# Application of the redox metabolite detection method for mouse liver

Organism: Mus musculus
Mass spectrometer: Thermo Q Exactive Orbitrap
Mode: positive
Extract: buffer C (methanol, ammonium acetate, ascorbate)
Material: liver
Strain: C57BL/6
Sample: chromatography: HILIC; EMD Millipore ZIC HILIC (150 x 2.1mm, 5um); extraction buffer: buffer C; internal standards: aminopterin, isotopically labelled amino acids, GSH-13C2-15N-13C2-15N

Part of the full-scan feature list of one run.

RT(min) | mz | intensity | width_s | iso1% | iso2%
17.70 | 179.990 | 2.7e4 | 136 | - | -
17.70 | 413.884 | 2.5e4 | 98 | - | -
17.75 | 212.165 | 2.7e4 | 23 | - | -
17.78 | 256.983 | 4.3e4 | 119 | - | -
17.78 | 118.069 | 2.8e4 | 119 | - | -
17.83 | 181.939 | 3.3e4 | 53 | - | -
17.83 | 239.103 | 2.5e4 | 97 | - | -
17.86 | 139.018 | 1.3e5 | 12 | - | -
17.86 | 763.399 | 3.7e4 | 33 | - | -
17.86 | 170.925 | 3.0e4 | 180 | - | -
17.91 | 225.196 | 3.0e4 | 216 | - | -
17.93 | 218.896 | 2.6e4 | 14 | - | -
17.96 | 117.139 | 2.7e4 | 172 | - | -
17.98 | 174.001 | 6.9e4 | 136 | - | -
17.98 | 709.158 | 2.5e4 | 23 | - | -
18.03 | 274.944 | 9.2e4 | 208 | - | -
18.06 | 139.018 | 1.2e5 | 15 | - | -
18.06 | 311.945 | 4.6e4 | 128 | - | -
18.08 | 233.967 | 6.9e4 | 192 | - | -
18.08 | 300.923 | 2.7e4 | 121 | - | -
18.11 | 98.984 | 4.8e4 | 148 | - | -
18.11 | 250.994 | 2.6e4 | 145 | - | -
18.11 | 346.982 | 2.5e4 | 69 | - | -
18.13 | 340.267 | 5.3e4 | 122 | - | -
18.16 | 221.017 | 3.9e4 | 223 | - | -
18.16 | 763.478 | 3.2e4 | 12 | - | -
18.16 | 280.105 | 2.6e4 | 47 | - | -
18.18 | 280.983 | 4.1e4 | 164 | - | -
18.21 | 197.017 | 1.4e5 | 183 | - | -
18.21 | 357.283 | 3.3e4 | 297 | - | -
18.21 | 535.265 | 2.9e4 | 201 | - | -
18.23 | 113.107 | 3.2e5 | 131 | - | -
18.23 | 126.055 | 1.0e5 | 36 | - | -
18.26 | 74.097 | 5.4e4 | 15 | - | -
18.33 | 273.960 | 9.8e4 | 157 | - | -
18.33 | 351.937 | 7.3e4 | 176 | - | -
18.33 | 708.729 | 4.8e4 | 8 | - | -
18.33 | 332.999 | 2.8e4 | 27 | - | -
18.36 | 374.903 | 1.2e5 | 241 | - | -
18.36 | 763.245 | 4.0e4 | 32 | - | -
18.36 | 375.925 | 2.8e4 | 140 | - | -
18.41 | 139.018 | 1.1e5 | 17 | - | -
18.41 | 159.065 | 2.5e4 | 32 | - | -
18.43 | 198.001 | 1.6e5 | 195 | - | -
18.43 | 709.088 | 6.7e4 | 9 | - | -
18.43 | 102.013 | 4.3e4 | 68 | - | -
18.46 | 238.180 | 3.0e4 | 44 | - | -
18.46 | 438.841 | 2.8e4 | 97 | - | -
18.51 | 708.730 | 5.9e4 | 8 | - | -
18.51 | 421.321 | 3.6e4 | 94 | - | -
18.56 | 173.154 | 3.1e4 | 66 | - | -
18.61 | 709.015 | 4.9e4 | 18 | - | -
18.61 | 106.086 | 3.1e4 | 169 | - | -
18.66 | 219.983 | 7.5e4 | 142 | - | -
18.66 | 145.170 | 3.7e4 | 160 | - | -
18.69 | 708.873 | 5.9e4 | 29 | - | -
18.69 | 709.087 | 3.0e4 | 9 | - | -
18.69 | 416.373 | 2.6e4 | 84 | - | -
18.71 | 185.154 | 2.9e4 | 195 | - | -
18.71 | 195.983 | 2.5e4 | 51 | - | -
18.74 | 661.883 | 3.1e4 | 20 | - | -
18.76 | 709.159 | 4.4e4 | 8 | - | -
18.76 | 166.086 | 2.7e4 | 101 | - | -
18.79 | 139.018 | 1.2e5 | 17 | - | -
18.79 | 159.065 | 2.6e4 | 14 | - | -
18.79 | 252.123 | 2.6e4 | 29 | - | -
18.79 | 155.990 | 2.5e4 | 18 | - | -
18.81 | 339.264 | 2.1e5 | 279 | - | -
18.81 | 708.945 | 8.3e4 | 8 | - | -
18.81 | 165.087 | 3.5e4 | 26 | - | -
18.81 | 234.181 | 3.4e4 | 62 | - | -
18.81 | 488.394 | 2.6e4 | 23 | - | -
18.84 | 763.323 | 4.1e4 | 24 | - | -
18.84 | 155.118 | 3.5e4 | 373 | - | -
18.84 | 89.107 | 2.6e4 | 113 | - | -
18.84 | 112.095 | 2.5e4 | 47 | - | -
18.86 | 296.926 | 1.9e5 | 163 | - | -
18.89 | 211.169 | 2.5e4 | 196 | - | -
18.91 | 226.097 | 2.6e4 | 131 | - | -
18.94 | 215.974 | 3.0e4 | 134 | - | -
18.96 | 763.169 | 3.3e4 | 8 | - | -
18.96 | 180.159 | 2.9e4 | 122 | - | -
18.96 | 122.060 | 2.6e4 | 23 | - | -
18.99 | 218.949 | 1.3e5 | 62 | - | -
18.99 | 139.018 | 1.1e5 | 14 | - | -
18.99 | 400.856 | 4.0e4 | 30 | - | -
18.99 | 225.196 | 2.7e4 | 53 | - | -
18.99 | 111.055 | 2.6e4 | 68 | - | -
19.01 | 422.864 | 3.5e4 | 121 | - | -
19.01 | 203.223 | 2.9e4 | 106 | - | -
19.01 | 661.680 | 2.9e4 | 26 | - | -
19.04 | 196.967 | 4.1e4 | 128 | - | -
19.04 | 374.063 | 3.5e4 | 314 | - | -
19.04 | 620.436 | 2.5e4 | 71 | - | -
19.06 | 709.088 | 4.5e4 | 18 | - | -
19.09 | 214.940 | 2.6e4 | 47 | - | -
19.11 | 708.942 | 5.0e4 | 11 | - | -
19.14 | 136.950 | 1.3e5 | 308 | - | -
19.14 | 186.944 | 9.0e4 | 72 | - | -
19.14 | 362.898 | 7.5e4 | 51 | - | -
19.16 | 139.050 | 5.2e4 | 17 | - | -
19.16 | 300.897 | 3.3e4 | 38 | - | -
19.16 | 388.851 | 2.5e4 | 21 | - | -
19.19 | 708.800 | 5.0e4 | 38 | - | -
19.19 | 131.086 | 2.6e4 | 20 | - | -
19.19 | 222.113 | 2.6e4 | 158 | - | -
19.21 | 202.922 | 2.5e5 | 81 | - | -
19.21 | 322.879 | 3.9e4 | 36 | - | -
19.24 | 140.972 | 1.6e5 | 75 | - | -
19.24 | 226.936 | 6.9e4 | 33 | - | -
19.24 | 284.920 | 4.1e4 | 29 | - | -
19.24 | 186.912 | 3.6e4 | 27 | - | -
19.24 | 306.902 | 3.4e4 | 20 | - | -
19.24 | 356.855 | 2.5e4 | 8 | - | -
19.26 | 180.964 | 1.5e5 | 57 | - | -
19.26 | 308.885 | 1.5e5 | 27 | - | -
19.26 | 268.893 | 1.4e5 | 27 | - | -
19.26 | 242.914 | 1.1e5 | 33 | - | -
19.26 | 292.908 | 5.7e4 | 18 | - | -
19.26 | 206.943 | 4.6e4 | 60 | - | -
19.26 | 240.931 | 4.2e4 | 21 | - | -
19.26 | 168.138 | 3.2e4 | 18 | - | -
19.26 | 480.821 | 3.2e4 | 56 | - | -
19.26 | 346.895 | 2.6e4 | 18 | - | -
19.29 | 312.907 | 3.2e4 | 48 | - | -
19.29 | 464.844 | 2.9e4 | 21 | - | -
19.29 | 332.901 | 2.5e4 | 17 | - | -
19.31 | 202.069 | 1.3e5 | 27 | - | -
19.31 | 203.053 | 9.2e4 | 47 | - | -
19.31 | 546.794 | 8.1e4 | 32 | - | -
19.31 | 327.116 | 3.9e4 | 27 | - | -
19.31 | 378.905 | 3.9e4 | 51 | - | -
19.31 | 708.943 | 3.8e4 | 9 | - | -
19.31 | 348.878 | 3.2e4 | 20 | - | -
19.31 | 156.150 | 3.0e4 | 109 | - | -
19.34 | 316.188 | 1.3e5 | 47 | - | -
19.34 | 414.850 | 1.1e5 | 32 | - | -
19.34 | 374.857 | 9.4e4 | 32 | - | -
19.34 | 586.786 | 5.8e4 | 32 | - | -
19.34 | 128.948 | 4.0e4 | 12 | - | -
19.34 | 457.158 | 3.6e4 | 45 | - | -
19.34 | 396.848 | 2.7e4 | 17 | - | -
19.34 | 98.096 | 2.5e4 | 21 | - | -
19.36 | 286.928 | 1.0e5 | 47 | - | -
19.36 | 398.872 | 3.6e4 | 32 | - | -
19.36 | 226.904 | 3.5e4 | 29 | - | -
19.36 | 358.880 | 2.9e4 | 27 | - | -
19.36 | 181.122 | 2.5e4 | 139 | - | -
19.36 | 758.720 | 2.5e4 | 24 | - | -
19.39 | 484.895 | 7.7e4 | 51 | - | -
19.39 | 652.757 | 7.1e4 | 45 | - | -
19.39 | 454.842 | 6.0e4 | 20 | - | -
19.39 | 378.879 | 5.3e4 | 45 | - | -
19.39 | 418.871 | 5.3e4 | 42 | - | -
19.39 | 478.837 | 3.4e4 | 23 | - | -
19.39 | 444.851 | 3.4e4 | 45 | - | -
19.39 | 692.749 | 3.1e4 | 29 | - | -
19.39 | 496.819 | 3.0e4 | 14 | - | -
19.39 | 266.897 | 2.6e4 | 20 | - | -
19.41 | 139.050 | 5.2e4 | 21 | - | -
19.41 | 352.900 | 5.0e4 | 50 | - | -
19.44 | 557.246 | 5.0e4 | 54 | - | -
19.44 | 524.836 | 4.8e4 | 42 | - | -
19.44 | 763.751 | 2.6e4 | 11 | - | -
19.46 | 551.813 | 5.6e4 | 33 | - | -
19.46 | 637.779 | 4.4e4 | 33 | - | -
19.46 | 612.837 | 3.4e4 | 33 | - | -
19.46 | 169.086 | 3.0e4 | 38 | - | -
19.46 | 549.802 | 2.7e4 | 21 | - | -
19.46 | 443.838 | 2.6e4 | 9 | - | -
19.49 | 774.744 | 3.4e4 | 36 | - | -
19.49 | 539.846 | 3.3e4 | 36 | - | -
19.49 | 127.112 | 2.6e4 | 100 | - | -
19.51 | 128.958 | 3.4e4 | 26 | - | -
19.51 | 794.753 | 2.9e4 | 12 | - | -
19.51 | 236.922 | 2.8e4 | 44 | - | -
19.54 | 131.162 | 2.4e4 | 18 | - | -
19.57 | 212.033 | 7.3e4 | 29 | - | -
19.57 | 128.958 | 5.4e4 | 41 | - | -
19.57 | 886.765 | 4.2e4 | 30 | - | -
19.57 | 201.087 | 2.8e4 | 45 | - | -
19.57 | 74.098 | 2.7e4 | 8 | - | -
19.57 | 516.816 | 2.5e4 | 20 | - | -
19.59 | 676.810 | 1.3e5 | 36 | - | -
19.59 | 296.918 | 1.2e5 | 42 | - | -
19.59 | 698.792 | 1.1e5 | 36 | - | -
19.59 | 561.828 | 5.7e4 | 30 | - | -
19.59 | 791.792 | 5.0e4 | 27 | - | -
19.59 | 749.801 | 4.8e4 | 26 | - | -
19.59 | 341.885 | 4.1e4 | 47 | - | -
19.59 | 626.789 | 3.5e4 | 33 | - | -
19.59 | 689.773 | 3.2e4 | 30 | - | -
19.59 | 413.860 | 2.8e4 | 12 | - | -
19.59 | 727.819 | 2.8e4 | 26 | - | -
19.59 | 251.070 | 2.6e4 | 20 | - | -
19.59 | 448.850 | 2.6e4 | 17 | - | -
19.62 | 234.077 | 2.2e5 | 50 | - | -
19.62 | 605.792 | 8.8e4 | 30 | - | -
19.62 | 499.828 | 8.3e4 | 30 | - | -
19.62 | 128.949 | 7.3e4 | 35 | - | -
19.62 | 584.799 | 6.4e4 | 38 | - | -
19.62 | 425.287 | 5.9e4 | 44 | - | -
19.62 | 526.883 | 5.8e4 | 35 | - | -
19.62 | 813.774 | 4.7e4 | 26 | - | -
19.62 | 855.765 | 4.5e4 | 32 | - | -
19.62 | 773.755 | 4.5e4 | 15 | - | -
19.62 | 866.757 | 4.4e4 | 24 | - | -
19.62 | 824.766 | 4.3e4 | 27 | - | -
19.62 | 835.756 | 3.9e4 | 32 | - | -
19.62 | 910.720 | 3.7e4 | 35 | - | -
19.62 | 811.802 | 3.5e4 | 20 | - | -
19.62 | 276.914 | 3.5e4 | 45 | - | -
19.62 | 173.078 | 2.5e4 | 27 | - | -
19.62 | 154.134 | 2.4e4 | 39 | - | -
19.64 | 636.793 | 2.1e5 | 39 | - | -
19.64 | 464.882 | 7.4e4 | 42 | - | -
19.64 | 466.842 | 6.4e4 | 27 | - | -
19.64 | 162.112 | 5.9e4 | 11 | - | -
19.64 | 802.784 | 5.8e4 | 38 | - | -
19.64 | 581.838 | 5.5e4 | 26 | - | -
19.64 | 275.913 | 5.2e4 | 45 | - | -
19.64 | 217.104 | 4.9e4 | 47 | - | -
19.64 | 771.783 | 4.9e4 | 27 | - | -
19.64 | 166.975 | 4.1e4 | 29 | - | -
19.64 | 866.725 | 3.8e4 | 32 | - | -
19.64 | 572.806 | 3.4e4 | 18 | - | -
19.64 | 261.121 | 3.4e4 | 48 | - | -
19.64 | 488.839 | 3.1e4 | 29 | - | -
19.64 | 199.131 | 2.8e4 | 20 | - | -
19.64 | 917.764 | 2.7e4 | 20 | - | -
19.64 | 785.734 | 2.6e4 | 15 | - | -
19.67 | 354.895 | 1.2e5 | 41 | - | -
19.67 | 667.793 | 6.7e4 | 30 | - | -
19.67 | 603.820 | 5.9e4 | 32 | - | -
19.67 | 875.775 | 4.9e4 | 21 | - | -
19.67 | 550.838 | 4.4e4 | 24 | - | -
19.67 | 604.794 | 4.1e4 | 35 | - | -
19.67 | 815.746 | 3.6e4 | 32 | - | -
19.67 | 643.838 | 3.3e4 | 30 | - | -
19.67 | 381.878 | 3.3e4 | 42 | - | -
19.67 | 877.746 | 3.1e4 | 20 | - | -
19.67 | 601.847 | 2.6e4 | 14 | - | -
19.67 | 153.127 | 2.5e4 | 35 | - | -
19.69 | 658.774 | 2.7e5 | 36 | - | -
19.69 | 424.864 | 2.4e5 | 42 | - | -
19.69 | 508.847 | 1.6e5 | 38 | - | -
19.69 | 358.892 | 1.4e5 | 44 | - | -
19.69 | 720.775 | 1.3e5 | 38 | - | -
19.69 | 420.867 | 1.3e5 | 41 | - | -
19.69 | 654.829 | 1.1e5 | 35 | - | -
19.69 | 698.765 | 9.1e4 | 39 | - | -
19.69 | 844.774 | 6.8e4 | 29 | - | -
19.69 | 718.802 | 6.7e4 | 30 | - | -
19.69 | 738.811 | 6.4e4 | 36 | - | -
19.69 | 906.775 | 6.4e4 | 29 | - | -
19.69 | 837.726 | 5.3e4 | 24 | - | -
19.69 | 740.785 | 5.1e4 | 20 | - | -
19.69 | 848.718 | 5.1e4 | 33 | - | -
19.69 | 696.819 | 4.6e4 | 29 | - | -
19.69 | 109.101 | 3.1e4 | 71 | - | -
19.69 | 758.219 | 2.9e4 | 14 | - | -
19.72 | 208.938 | 2.6e5 | 45 | - | -
19.72 | 314.902 | 2.2e5 | 42 | - | -
19.72 | 530.829 | 1.7e5 | 41 | - | -
19.72 | 764.738 | 1.3e5 | 35 | - | -
19.72 | 541.820 | 1.3e5 | 29 | - | -
19.72 | 804.758 | 1.1e5 | 33 | - | -
19.72 | 826.739 | 9.9e4 | 35 | - | -
19.72 | 594.802 | 6.2e4 | 23 | - | -
19.72 | 711.756 | 5.9e4 | 24 | - | -
19.72 | 687.801 | 5.6e4 | 27 | - | -
19.72 | 645.811 | 5.4e4 | 29 | - | -
19.72 | 709.087 | 5.0e4 | 18 | - | -
19.72 | 838.716 | 3.6e4 | 18 | - | -
19.72 | 690.763 | 3.6e4 | 38 | - | -
19.72 | 763.750 | 3.3e4 | 9 | - | -
19.72 | 256.059 | 2.5e4 | 27 | - | -
19.72 | 118.069 | 2.5e4 | 24 | - | -
19.74 | 570.847 | 1.1e5 | 36 | - | -
19.74 | 398.885 | 6.9e4 | 42 | - | -
19.74 | 760.793 | 6.2e4 | 33 | - | -
19.74 | 157.083 | 6.1e4 | 38 | - | -
19.74 | 656.802 | 5.2e4 | 26 | - | -
19.74 | 716.829 | 4.1e4 | 33 | - | -
19.74 | 800.810 | 2.6e4 | 33 | - | -
19.74 | 853.790 | 2.6e4 | 21 | - | -
19.74 | 317.191 | 2.6e4 | 42 | - | -
19.74 | 796.725 | 2.5e4 | 14 | - | -
19.77 | 782.774 | 9.3e4 | 38 | - | -
19.77 | 870.702 | 6.1e4 | 24 | - | -
19.77 | 484.843 | 5.5e4 | 45 | - | -
19.77 | 678.770 | 5.4e4 | 29 | 48 | -
19.77 | 928.757 | 4.8e4 | 29 | - | -
19.77 | 793.765 | 4.8e4 | 32 | - | -
19.77 | 912.694 | 4.0e4 | 24 | - | -
19.77 | 174.992 | 3.3e4 | 133 | - | -
19.77 | 526.831 | 2.7e4 | 18 | - | -
19.79 | 592.802 | 2.1e5 | 38 | - | -
19.79 | 252.928 | 1.7e5 | 45 | - | -
19.79 | 486.864 | 8.4e4 | 42 | - | -
19.79 | 742.757 | 7.9e4 | 39 | - | -
19.79 | 822.793 | 7.0e4 | 29 | - | -
19.79 | 625.786 | 6.1e4 | 29 | - | -
19.79 | 751.774 | 5.4e4 | 23 | - | -
19.79 | 498.831 | 5.2e4 | 38 | - | -
19.79 | 729.793 | 5.2e4 | 30 | - | -
19.79 | 833.784 | 4.5e4 | 23 | - | -
19.79 | 548.865 | 4.2e4 | 41 | - | -
19.79 | 762.765 | 3.5e4 | 26 | - | -
19.79 | 128.960 | 3.1e4 | 18 | - | -
19.79 | 890.709 | 2.8e4 | 24 | - | -
19.79 | 817.719 | 2.6e4 | 12 | - | -
19.82 | 402.882 | 2.2e5 | 42 | - | -
19.82 | 614.810 | 1.6e5 | 36 | - | -
19.82 | 592.828 | 1.5e5 | 38 | - | -
19.82 | 531.816 | 6.7e4 | 38 | - | -
19.82 | 128.959 | 6.5e4 | 23 | - | -
19.82 | 583.810 | 6.1e4 | 9 | - | -
19.82 | 130.958 | 6.1e4 | 42 | - | -
19.82 | 932.704 | 5.8e4 | 26 | - | -
19.82 | 623.828 | 5.6e4 | 26 | - | -
19.82 | 707.810 | 5.5e4 | 32 | - | -
19.82 | 665.820 | 5.3e4 | 35 | - | -
19.82 | 864.783 | 4.4e4 | 20 | - | -
19.82 | 954.683 | 4.2e4 | 39 | - | -
19.82 | 685.828 | 3.5e4 | 29 | - | -
19.82 | 769.810 | 3.5e4 | 17 | - | -
19.82 | 822.741 | 3.5e4 | 32 | - | -
19.82 | 477.846 | 3.4e4 | 21 | - | -
19.82 | 897.756 | 3.4e4 | 32 | - | -
19.82 | 435.855 | 3.1e4 | 36 | - | -
19.82 | 342.886 | 2.5e4 | 17 | - | -
19.84 | 318.900 | 2.4e5 | 47 | - | -
19.84 | 634.819 | 6.7e4 | 27 | - | -
19.84 | 632.847 | 4.7e4 | 33 | - | -
19.87 | 519.838 | 6.2e4 | 33 | - | -
19.87 | 487.841 | 6.1e4 | 36 | - | -
19.87 | 273.167 | 5.6e4 | 50 | - | -
19.87 | 709.783 | 5.1e4 | 29 | - | -
19.87 | 700.765 | 4.5e4 | 17 | - | -
19.87 | 380.900 | 4.2e4 | 38 | - | -
19.87 | 590.807 | 4.1e4 | 11 | - | -
19.87 | 215.125 | 3.9e4 | 48 | - | -
19.89 | 332.999 | 2.8e4 | 122 | - | -
19.92 | 332.331 | 2.8e4 | 36 | - | -
19.92 | 123.080 | 2.8e4 | 109 | - | -
19.92 | 156.102 | 2.6e4 | 35 | - | -
19.94 | 127.112 | 2.5e4 | 62 | - | -
19.94 | 685.202 | 2.5e4 | 8 | - | -
19.99 | 692.784 | 3.4e4 | 6 | - | -
19.99 | 736.748 | 2.9e4 | 6 | - | -
19.99 | 445.120 | 2.9e4 | 290 | - | -
20.02 | 568.784 | 1.2e5 | 11 | - | -
20.02 | 502.813 | 1.0e5 | 11 | - | -
20.02 | 608.777 | 6.1e4 | 8 | - | -
20.02 | 84.911 | 5.0e4 | 38 | - | -
20.02 | 440.838 | 4.4e4 | 11 | - | -
20.02 | 630.784 | 3.9e4 | 6 | - | -
20.02 | 608.803 | 3.5e4 | 9 | - | -
20.02 | 524.820 | 2.8e4 | 9 | - | -
20.04 | 356.856 | 2.4e5 | 11 | - | -
20.04 | 396.848 | 2.0e5 | 11 | - | -
20.04 | 462.820 | 1.6e5 | 12 | - | -
20.04 | 674.747 | 6.9e4 | 9 | - | -
20.04 | 330.876 | 5.0e4 | 12 | - | -
20.04 | 436.841 | 4.3e4 | 12 | - | -
20.04 | 418.856 | 4.1e4 | 12 | - | -
20.04 | 319.150 | 2.9e4 | 15 | - | -
20.04 | 668.737 | 2.8e4 | 6 | - | -
20.04 | 500.818 | 2.5e4 | 9 | - | -
20.07 | 184.920 | 2.4e5 | 14 | - | -
20.07 | 478.794 | 1.2e5 | 8 | - | -
20.07 | 334.874 | 7.4e4 | 12 | - | -
20.07 | 224.912 | 6.9e4 | 14 | - | -
20.07 | 584.758 | 6.6e4 | 8 | - | -
20.07 | 518.787 | 5.8e4 | 9 | - | -
20.07 | 284.867 | 3.7e4 | 9 | - | -
20.07 | 324.859 | 3.5e4 | 14 | - | -
20.07 | 456.812 | 2.9e4 | 6 | - | -
20.07 | 186.918 | 2.8e4 | 8 | - | -
20.07 | 302.902 | 2.7e4 | 9 | - | -
20.07 | 562.770 | 2.6e4 | 8 | - | -
20.07 | 292.882 | 2.5e4 | 9 | - | -
20.07 | 430.823 | 2.5e4 | 9 | - | -
20.09 | 372.830 | 1.9e5 | 9 | - | -
20.09 | 412.822 | 1.5e5 | 9 | - | -
20.09 | 350.848 | 6.5e4 | 11 | - | -
20.09 | 218.896 | 5.5e4 | 12 | - | -
20.09 | 268.902 | 4.9e4 | 12 | - | -
20.09 | 434.830 | 4.8e4 | 8 | - | -
20.09 | 308.856 | 4.8e4 | 11 | - | -
20.09 | 374.828 | 4.2e4 | 6 | - | -
20.09 | 252.890 | 3.9e4 | 11 | - | -
20.09 | 706.695 | 2.9e4 | 6 | - | -
20.09 | 280.105 | 2.8e4 | 119 | - | -
20.09 | 390.831 | 2.5e4 | 9 | - | -
20.12 | 306.858 | 2.8e5 | 12 | - | -
20.12 | 428.796 | 1.3e5 | 9 | - | -
20.12 | 494.768 | 9.5e4 | 9 | - | -
20.12 | 600.733 | 5.6e4 | 8 | - | -
